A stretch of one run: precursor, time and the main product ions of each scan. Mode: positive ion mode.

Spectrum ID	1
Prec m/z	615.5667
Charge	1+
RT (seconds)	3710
peak_mz,intensity %
147.1116,2
149.1169,3
161.1562,3
165.1875,3
179.1916,2
205.2039,2
265.2721,4
275.2724,4
279.2914,3
287.2559,14
293.2669,7
305.2664,64
307.2558,3
311.3322,3
315.3713,5
333.3396,14
358.1625,3
359.2473,3
369.3673,2
541.8034,2
557.6646,3
579.6732,12
580.6843,3
583.7034,3
585.7475,3
596.8947,16
597.6665,100
598.5301,9

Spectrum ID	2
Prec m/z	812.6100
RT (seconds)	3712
peak_mz,intensity %
184.0269,100
184.8107,4
207.9734,1
524.4683,1
528.4572,2
605.7056,3
627.5995,4
629.7386,2
650.5807,1
657.7135,1
671.7125,10
725.6589,1
752.9547,3
753.6394,15
754.7482,5
794.8228,4

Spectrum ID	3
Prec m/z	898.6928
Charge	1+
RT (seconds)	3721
peak_mz,intensity %
176.9181,6
184.0722,100
191.7880,5
211.0093,5
293.9550,5
294.0871,33
439.3963,6
604.4325,5
618.0420,6
713.6282,10
854.2757,6

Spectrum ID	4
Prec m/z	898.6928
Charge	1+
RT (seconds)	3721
peak_mz,intensity %
184.1465,4
294.0876,9
336.3000,3
338.2685,4
364.3365,5
532.4672,2
599.6368,3
603.7816,3
615.5032,3
618.0851,3
639.7256,2
645.8612,4
702.8687,2
713.7620,100
742.9430,2
757.8109,4
812.7520,2
838.7350,4
839.8682,9
840.8416,34
842.4008,2
862.8932,6
863.8153,6
869.0221,2
879.8168,8
880.8695,22
881.7900,12
882.3918,3

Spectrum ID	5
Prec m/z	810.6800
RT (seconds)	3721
peak_mz,intensity %
124.9993,3
146.9809,32
184.0723,100
252.2678,1
264.2672,5
265.2704,2
467.2510,1
605.5460,13
626.5756,1
627.5228,15
751.4983,3
751.6114,2

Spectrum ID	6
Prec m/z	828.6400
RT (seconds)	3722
peak_mz,intensity %
184.0249,100
184.8340,4
504.5005,1
564.5354,1
643.7552,8
645.6632,2
666.6656,11
687.7051,3
768.7139,3
769.6578,10
770.6669,1
810.1381,2
810.7994,4

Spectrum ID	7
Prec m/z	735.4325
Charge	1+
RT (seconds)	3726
peak_mz,intensity %
95.0849,3
106.9840,2
123.1156,3
129.1514,2
144.0338,2
184.0721,100
185.0753,24
186.0760,9
264.2671,20
266.2828,21
267.9558,2
284.7360,2
292.2984,5
293.9917,2
294.3138,34
322.0148,5
349.2052,2
363.0831,2
400.8171,2
570.1734,2
606.3753,2
612.6102,5
617.1645,2
645.1744,2

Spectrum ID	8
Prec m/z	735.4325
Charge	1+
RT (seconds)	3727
peak_mz,intensity %
184.0508,33
185.1367,11
186.2299,3
211.1360,1
265.2971,1
291.3331,2
294.3504,13
322.0680,25
323.0801,8
362.4019,30
379.4399,35
380.4375,100
437.4773,3
470.3834,2
589.7125,2
603.7499,3
612.6919,27
615.7471,3
616.6888,5
637.7314,5
638.6202,7
663.5702,2
678.5100,2
693.8514,1
706.8615,2
717.9203,6
718.8357,21
719.5479,53

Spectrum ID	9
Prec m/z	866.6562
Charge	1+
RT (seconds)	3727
peak_mz,intensity %
184.0457,100
184.8143,2
207.9094,2
504.3987,1
550.4214,2
576.5607,1
584.5089,1
602.5807,3
659.7737,2
681.7894,4
683.7979,1
735.5823,2
768.7323,2
779.7432,4
784.7572,1
806.7209,2
807.7126,13
808.6493,3
848.7692,4
849.6638,2

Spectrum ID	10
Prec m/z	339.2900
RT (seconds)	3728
peak_mz,intensity %
81.0557,13
83.0633,7
93.0554,4
95.0584,15
97.1030,10
107.1263,4
109.0930,14
111.1394,8
121.0714,17
123.0489,7
125.1255,3
135.0691,19
137.0794,5
139.1330,4
149.0882,15
151.1823,7
153.1622,4
163.1421,9
165.1853,6
167.1420,4
177.1484,5
181.1437,4
191.1887,5
209.2676,5
247.2327,41
265.2283,100
283.1799,5
321.2489,12

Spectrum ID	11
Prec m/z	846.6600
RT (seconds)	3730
peak_mz,intensity %
184.0278,90
185.0013,14
185.8550,1
564.6199,2
565.8730,1
582.2177,1
587.7924,1
659.7051,3
660.7631,6
661.7216,100
662.6769,3
692.1952,1
705.7166,2
743.8673,1
787.1732,7
787.7979,23
788.7888,18
803.6818,3
813.3463,1
814.8037,1
816.7371,1
828.7628,23
837.7343,1

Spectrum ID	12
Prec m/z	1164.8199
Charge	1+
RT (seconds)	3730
peak_mz,intensity %
411.0915,15
424.1325,17
477.1784,19
552.4084,18
554.4386,28
560.4846,38
561.8096,38
562.4435,68
573.4648,16
576.4113,17
577.6617,17
578.3244,18
588.3912,28
659.9740,17
675.6765,18
678.9135,36
772.5667,16
900.6208,17
913.6974,19
924.6802,30
995.2797,17
1002.9489,23
1015.1724,24
1033.3241,19
1089.0898,31
1101.0432,23
1121.9331,15
1147.0535,100

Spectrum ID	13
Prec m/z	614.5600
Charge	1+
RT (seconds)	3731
peak_mz,intensity %
95.0850,3
97.1003,2
107.0840,2
109.1010,2
121.1003,2
122.1326,2
133.0849,2
135.1152,3
146.1529,7
236.2399,2
250.2512,8
252.2687,4
262.2520,8
264.2670,100
265.2708,7
266.2836,5
282.2770,5
292.2975,4
297.3348,2
337.0069,2
344.7591,2
350.0763,1
357.0620,2
414.4104,2
468.5107,5
469.5144,15
586.5986,2
596.5728,6

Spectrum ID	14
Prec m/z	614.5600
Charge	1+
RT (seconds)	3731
peak_mz,intensity %
262.1793,4
264.2650,55
265.2955,10
284.3323,3
313.3234,18
314.3226,22
315.3805,15
339.2957,12
340.3459,24
341.3434,20
357.1032,6
358.1979,3
359.0995,5
378.4558,4
415.3641,6
497.8237,3
526.7247,3
553.8046,4
556.4142,3
567.8217,3
578.8105,5
579.6343,55
580.4654,3
584.6992,3
595.7490,35
596.7104,100
597.6942,84
598.8752,3

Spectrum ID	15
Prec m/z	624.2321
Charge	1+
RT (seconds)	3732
peak_mz,intensity %
90.0231,1
147.0646,3
149.0439,52
167.0544,15
207.0306,7
209.0098,3
221.0829,100
223.0623,1
225.0415,86
227.0217,3
239.0933,62
269.2456,22
281.0494,22
283.2614,34
285.0079,1
295.1012,46
297.2771,36
299.0601,41
311.2929,19
313.1119,10
355.0682,8
358.2089,1
359.0237,4
369.1200,15
415.0364,1
429.0813,2
618.3449,1

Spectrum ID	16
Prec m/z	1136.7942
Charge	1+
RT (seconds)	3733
peak_mz,intensity %
436.3554,7
508.3427,8
523.4398,5
525.4066,8
526.6008,5
533.4286,12
534.3497,23
549.5483,6
551.3174,8
560.5037,15
578.4081,9
618.7781,7
619.7527,5
630.7360,40
631.8114,63
632.8672,58
633.8348,8
634.8127,12
648.7144,23
649.7708,71
650.8035,100
794.7332,8
811.8335,9
812.9202,28
896.6958,5
973.9999,17
975.0930,25
1119.0692,9

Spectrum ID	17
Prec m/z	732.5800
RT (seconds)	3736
peak_mz,intensity %
184.0457,24
339.3311,14
340.3257,21
341.3313,10
364.2984,19
365.2970,19
366.2872,10
367.3351,5
368.3703,6
369.4422,3
390.4069,1
391.4592,3
392.3545,67
393.3328,91
394.3370,44
591.6523,100
592.5505,2
713.7023,16
714.6808,26
715.6273,1

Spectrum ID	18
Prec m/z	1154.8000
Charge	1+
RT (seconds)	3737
peak_mz,intensity %
496.2520,22
498.4528,17
508.5005,20
524.2590,16
541.1832,27
542.3112,23
544.6029,16
550.4956,100
551.5955,40
552.4207,17
566.3704,34
567.3273,30
568.4940,44
570.5396,16
589.4261,24
592.2975,21
594.5946,35
666.7665,19
667.8594,19
668.8165,35
731.7013,15
784.9259,28
830.1028,50
894.9496,27
1044.8738,19
1096.8859,21
1123.0597,21
1137.1022,35

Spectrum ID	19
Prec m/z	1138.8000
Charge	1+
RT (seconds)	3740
peak_mz,intensity %
409.4105,18
464.1981,20
482.2845,22
510.2014,21
519.3948,16
522.4850,100
528.4343,14
534.2523,71
535.2973,29
536.5659,48
552.3312,30
553.1857,35
554.4251,16
562.2052,55
577.3372,24
578.2866,59
649.6581,20
651.8298,36
652.7950,24
717.2053,20
782.8300,21
812.6938,16
814.9106,27
907.9609,14
992.6338,15
1034.9061,20
1080.8523,15
1121.0792,50

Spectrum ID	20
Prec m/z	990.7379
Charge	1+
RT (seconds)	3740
peak_mz,intensity %
258.1591,37
331.2723,15
378.3381,31
379.3781,14
385.2221,37
401.1912,16
406.2853,36
428.3245,22
430.2491,14
490.3889,22
547.6018,14
617.8083,35
622.5112,16
629.6798,19
666.8420,16
722.6182,18
724.6921,20
759.6661,29
810.8019,15
821.6550,17
828.9559,18
902.7744,22
912.9088,19
931.0541,20
932.9661,33
958.8320,14
972.9723,100
973.8188,19

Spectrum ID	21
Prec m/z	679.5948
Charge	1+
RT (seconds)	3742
peak_mz,intensity %
91.9809,3
120.0814,3
125.9809,3
184.0727,14
245.2845,4
334.9919,4
395.2816,4
408.2275,4
453.3209,4
502.4893,4
510.2770,9
511.2800,9
544.9892,4
566.3428,41
567.3463,100
622.4055,7
623.4064,31
650.4548,4
652.1205,5

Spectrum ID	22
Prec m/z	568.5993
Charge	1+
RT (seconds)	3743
peak_mz,intensity %
267.2829,15
268.3149,20
269.2746,3
272.3232,2
282.3400,4
283.3272,4
300.3688,100
301.3473,12
311.3558,2
492.6626,1
506.6663,2
508.8002,4
522.6317,4
532.7103,1
549.7263,4
550.6771,29
551.6463,5

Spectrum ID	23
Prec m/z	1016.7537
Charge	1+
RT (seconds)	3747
peak_mz,intensity %
303.1971,4
325.2605,4
340.4096,100
357.1782,8
387.3029,6
392.3592,5
406.3723,8
411.3547,4
412.2948,12
418.2037,6
426.2681,15
427.1436,5
428.1447,15
430.1945,11
455.4094,4
456.1875,8
468.3273,48
656.6987,5
678.6289,7
750.4312,4
760.6838,12
785.7638,6
899.0676,4
956.9121,9
958.8314,4
978.9839,5
980.8953,5
998.7086,43

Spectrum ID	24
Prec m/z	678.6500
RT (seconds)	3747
peak_mz,intensity %
184.0722,9
439.2035,2
440.2028,4
496.2613,2
509.2780,2
510.2823,7
565.3409,23
566.3441,100
621.4044,6
622.4068,67
660.6262,2

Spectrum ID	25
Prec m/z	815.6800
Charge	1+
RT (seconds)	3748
peak_mz,intensity %
184.0443,100
185.0132,26
186.0105,6
757.7783,1
797.7609,23

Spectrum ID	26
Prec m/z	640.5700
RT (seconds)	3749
peak_mz,intensity %
117.8974,1
179.0290,1
254.2145,1
264.2668,22
282.2788,1
283.2615,68
284.2648,95
285.2678,44
292.2987,11
311.2926,54
312.2957,100
313.2987,47
461.5061,1
622.5886,3

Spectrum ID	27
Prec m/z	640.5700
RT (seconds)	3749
peak_mz,intensity %
255.3104,1
264.2488,16
265.2325,2
283.2209,74
284.2584,87
285.2570,28
292.3253,10
298.2396,1
311.3010,69
312.3162,100
313.2904,40
313.9887,2
329.3407,3
330.3463,2
339.3538,2
340.3194,4
341.3475,2
356.3206,5
357.3311,7
394.4607,1
482.6617,1
584.5839,2
604.6749,3
605.6903,6
608.5884,1
621.6748,5
622.7078,53
623.6160,11

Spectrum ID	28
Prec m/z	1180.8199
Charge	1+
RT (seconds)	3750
peak_mz,intensity %
498.5098,20
522.9054,46
546.5868,20
551.3162,56
567.3368,20
568.3748,39
570.4213,23
574.4406,39
578.3330,49
592.2695,26
593.7944,35
594.4550,100
596.5608,30
597.7784,21
620.3286,47
806.4595,35
810.9479,33
856.9985,19
883.6777,31
940.7477,20
1008.7061,19
1011.2512,17
1018.8666,23
1088.7319,17
1119.0557,20
1122.0883,20
1137.6895,22
1162.9955,44

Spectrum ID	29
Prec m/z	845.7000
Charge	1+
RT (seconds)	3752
peak_mz,intensity %
184.0079,57
184.8665,3
658.5330,1
659.7574,13
660.6788,100
661.2838,3
683.6796,1
747.6930,1
786.7865,2
827.8248,9
836.9215,2

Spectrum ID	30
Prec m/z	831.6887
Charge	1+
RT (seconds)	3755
peak_mz,intensity %
184.0260,100
185.0339,19
246.0120,2
281.0833,1
355.1178,6
387.4017,3
416.3914,1
429.1760,1
446.3212,9
470.4327,1
503.2626,2
630.7851,2
633.7134,1
646.7418,1
647.6859,28
670.7924,2
691.8092,4
772.8151,2
773.6979,8
774.6661,22
789.7086,1
803.4764,9
814.7396,20
815.7140,4
823.6652,2

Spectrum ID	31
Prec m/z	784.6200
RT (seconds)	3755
peak_mz,intensity %
184.0968,35
293.3528,3
364.3441,5
365.3411,8
366.3513,9
367.3706,4
390.3504,72
391.3413,100
392.3578,56
393.3793,27
394.4011,37
395.3917,21
417.4693,2
418.3526,15
419.3691,23
420.3903,15
421.4634,3
445.4118,3
446.5137,3
448.4864,2
601.6978,2
642.7627,2
643.6897,75
724.6045,8
725.6239,11
765.7853,8
766.7374,44
767.6044,2

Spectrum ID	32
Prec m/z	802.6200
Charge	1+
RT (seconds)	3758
peak_mz,intensity %
184.0424,53
184.9019,2
617.7303,2
659.7290,7
660.7146,11
661.7139,100
662.5782,2
678.8660,1
759.6733,3
784.8450,2

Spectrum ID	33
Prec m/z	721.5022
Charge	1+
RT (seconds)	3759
peak_mz,intensity %
184.0293,100
185.1287,8
186.1280,1
464.4312,1
482.6624,1
483.5194,1
579.6394,4
580.6525,14
597.6522,2
606.6838,2
660.8231,2
661.6752,2
665.6343,2
684.7510,2
686.9071,1
702.7367,8
703.7378,9
704.6953,3

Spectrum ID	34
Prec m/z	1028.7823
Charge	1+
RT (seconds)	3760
peak_mz,intensity %
396.1816,20
397.3095,14
398.2154,25
399.1564,8
418.2848,9
423.3348,8
424.3009,9
426.2462,55
428.2099,13
440.2130,8
442.1796,43
468.3487,43
470.4154,8
532.4075,8
603.5588,8
605.7290,8
685.8823,32
800.8446,8
853.8712,72
881.8156,100
901.8232,7
968.8741,10
970.9930,8
990.9615,11
995.9463,8
996.8492,10
1010.9463,66
1011.9137,13

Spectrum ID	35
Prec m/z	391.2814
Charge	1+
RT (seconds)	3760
peak_mz,intensity %
95.1012,2
109.0427,1
113.1076,35
135.1401,2
137.1272,2
149.0300,84
167.0226,20
205.2445,2
241.2715,1
251.1664,1
260.1475,3
261.1166,19
279.1169,100
292.3259,23
293.3247,22
299.3182,4
317.3283,2
333.3476,1
373.4557,9

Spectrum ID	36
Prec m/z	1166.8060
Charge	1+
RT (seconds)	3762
peak_mz,intensity %
465.3419,11
474.3475,19
491.5482,11
538.4548,9
561.6991,27
562.3741,100
563.3484,43
564.3680,76
577.5687,12
578.2853,13
580.3759,42
582.4398,29
591.4174,23
592.2642,11
603.4104,14
606.4592,12
618.7330,12
680.8030,27
797.8088,10
824.5410,10
830.7556,14
842.8331,9
987.9532,21
1004.1067,15
1025.9553,23
1071.6304,16
1140.0645,18
1149.0588,43

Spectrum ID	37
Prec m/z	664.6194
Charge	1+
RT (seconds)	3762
peak_mz,intensity %
264.2669,1
282.2777,3
283.2654,1
283.2790,1
300.2885,2
309.2773,94
310.2804,60
311.2928,100
312.2958,65
647.6122,2
664.6173,9

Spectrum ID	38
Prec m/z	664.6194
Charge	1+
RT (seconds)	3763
peak_mz,intensity %
282.2992,2
283.2789,2
309.3246,88
310.2985,40
311.3042,100
312.2731,41
312.9598,1
337.3171,1
354.3592,5
355.3734,2
356.3745,5
357.3700,2
552.4144,1
553.4094,3
608.4819,4
609.4694,19
629.7100,1
646.6760,5
647.6958,23

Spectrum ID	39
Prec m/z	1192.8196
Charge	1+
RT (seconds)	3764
peak_mz,intensity %
314.2583,15
484.3365,11
535.4617,29
536.2533,12
562.3550,31
563.3516,24
566.2845,12
576.5330,14
582.5912,44
583.4730,18
586.0865,23
588.2355,37
590.5839,52
607.4803,18
616.5742,12
632.4724,14
652.7245,12
770.6329,16
826.8060,15
833.7201,17
889.5404,22
901.1257,12
904.2272,15
1030.8142,13
1056.9258,13
1087.8058,19
1106.2533,13
1175.0471,100

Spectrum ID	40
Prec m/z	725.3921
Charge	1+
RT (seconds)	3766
peak_mz,intensity %
333.3660,20
340.0214,18
351.3400,100
352.1226,2
707.1219,4
708.3308,52

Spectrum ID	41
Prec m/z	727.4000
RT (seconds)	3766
peak_mz,intensity %
151.1632,1
195.2358,1
223.2735,1
276.1573,2
280.3163,1
333.4124,25
336.3513,2
340.1064,14
341.1882,3
342.1110,14
348.7039,1
349.8051,2
351.4014,70
352.4254,34
353.4300,46
390.4091,6
596.7438,4
667.3881,3
668.6876,2
683.8544,2
708.7850,10
710.2816,100
711.0458,2

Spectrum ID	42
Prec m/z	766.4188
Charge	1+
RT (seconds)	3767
peak_mz,intensity %
164.0612,5
264.2728,22
294.3522,5
340.3414,4
377.4177,6
390.4381,32
392.3963,8
404.4446,8
444.4260,4
481.4346,4
482.4170,8
586.7416,55
588.7515,7
603.6686,7
604.7160,12
611.9309,4
616.9723,5
625.6923,31
642.8297,6
643.7205,4
668.6980,7
707.7096,47
709.5930,7
723.6028,100
731.7737,5
748.1572,11
748.8394,21
749.6835,15

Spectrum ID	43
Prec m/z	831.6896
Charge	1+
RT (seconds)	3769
peak_mz,intensity %
184.0139,100
184.9333,5
645.6677,1
646.7152,10
668.9125,1
669.8608,5
690.7830,3
772.8130,1
788.7639,7
813.0365,1
813.8008,14

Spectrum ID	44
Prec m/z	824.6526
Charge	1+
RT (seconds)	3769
peak_mz,intensity %
184.0429,45
184.8345,2
508.4925,2
641.7343,2
643.7107,1
644.8270,3
662.8374,1
683.7083,100
684.6116,2
765.6068,14
781.6631,6
806.7826,2

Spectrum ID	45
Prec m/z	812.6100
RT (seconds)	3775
peak_mz,intensity %
184.0063,100
184.8004,3
207.9803,6
390.3336,1
504.4782,1
605.6366,6
627.7771,4
629.6803,3
632.6521,2
650.6927,13
657.8473,2
671.6774,58
714.7611,3
725.6814,5
752.7639,4
753.6215,22
754.7400,1
769.6582,2
794.7542,3

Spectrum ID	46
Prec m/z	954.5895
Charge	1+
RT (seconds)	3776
peak_mz,intensity %
115.0748,5
163.9958,8
184.0722,47
264.2683,14
330.9366,6
350.1491,100
356.1046,7
356.6751,6
378.1801,41
457.3701,6
517.1799,7
581.7964,6
738.7846,7
818.1277,6
888.8843,7
916.9451,6
927.6060,7
933.4661,8
951.7050,7

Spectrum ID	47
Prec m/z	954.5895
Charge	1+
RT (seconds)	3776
peak_mz,intensity %
252.2731,9
280.1626,14
350.1344,100
351.1490,14
356.1435,15
364.1889,11
365.2758,8
378.1277,55
392.3172,32
393.3419,11
429.3077,14
533.4610,14
584.7853,28
585.7027,44
592.5157,9
603.6892,13
612.7176,20
616.6709,13
620.5695,9
651.6581,9
670.7228,10
688.5405,11
858.8691,13
859.7300,28
866.9164,10
894.6971,22
936.0530,67
936.9907,60

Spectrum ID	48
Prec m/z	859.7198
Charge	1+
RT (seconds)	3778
peak_mz,intensity %
184.0275,100
221.0055,2
283.0934,1
325.2672,2
429.3840,2
573.5774,1
637.5798,1
651.3218,1
660.7330,1
674.6427,48
675.7455,3
696.8137,3
697.8154,10
772.7668,1
799.7909,3
801.6439,14
826.7268,1
841.8804,15
859.7302,5

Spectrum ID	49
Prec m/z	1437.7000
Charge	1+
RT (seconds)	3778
peak_mz,intensity %
337.6992,13
543.8273,26
625.6974,53
638.7405,35
701.8398,31
705.5251,22
734.6934,16
768.6085,10
797.3264,17
799.6553,13
815.6167,66
823.6735,50
833.5679,73
834.6260,52
851.2595,30
861.5122,27
914.1582,13
1144.9763,27
1250.3236,46
1296.0510,54
1331.6415,28
1347.0255,25
1377.7192,100
1392.8813,57
1405.1805,42
1420.0419,67

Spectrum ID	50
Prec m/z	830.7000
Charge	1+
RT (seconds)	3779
peak_mz,intensity %
184.0448,20
185.1572,3
412.3868,1
645.7134,20
650.7667,2
668.7286,100
669.8092,1
689.7101,7
771.0272,2
771.8125,2
772.8821,2
787.7158,15
811.8278,1
812.9320,9

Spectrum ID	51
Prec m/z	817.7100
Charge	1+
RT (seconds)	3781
peak_mz,intensity %
183.9995,100
184.9927,20
185.9814,6
631.7893,3
632.6360,30
676.8870,2
799.8015,20

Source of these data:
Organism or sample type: Homo sapiens
Acquired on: LTQ Orbitrap Velos
Extract: MPLEx chloroform/methanol, lipid phase
Treatment: icMERS-CoV infection
Time: 48 h
Method: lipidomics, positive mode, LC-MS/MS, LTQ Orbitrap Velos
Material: primary human airway epithelial cells
Data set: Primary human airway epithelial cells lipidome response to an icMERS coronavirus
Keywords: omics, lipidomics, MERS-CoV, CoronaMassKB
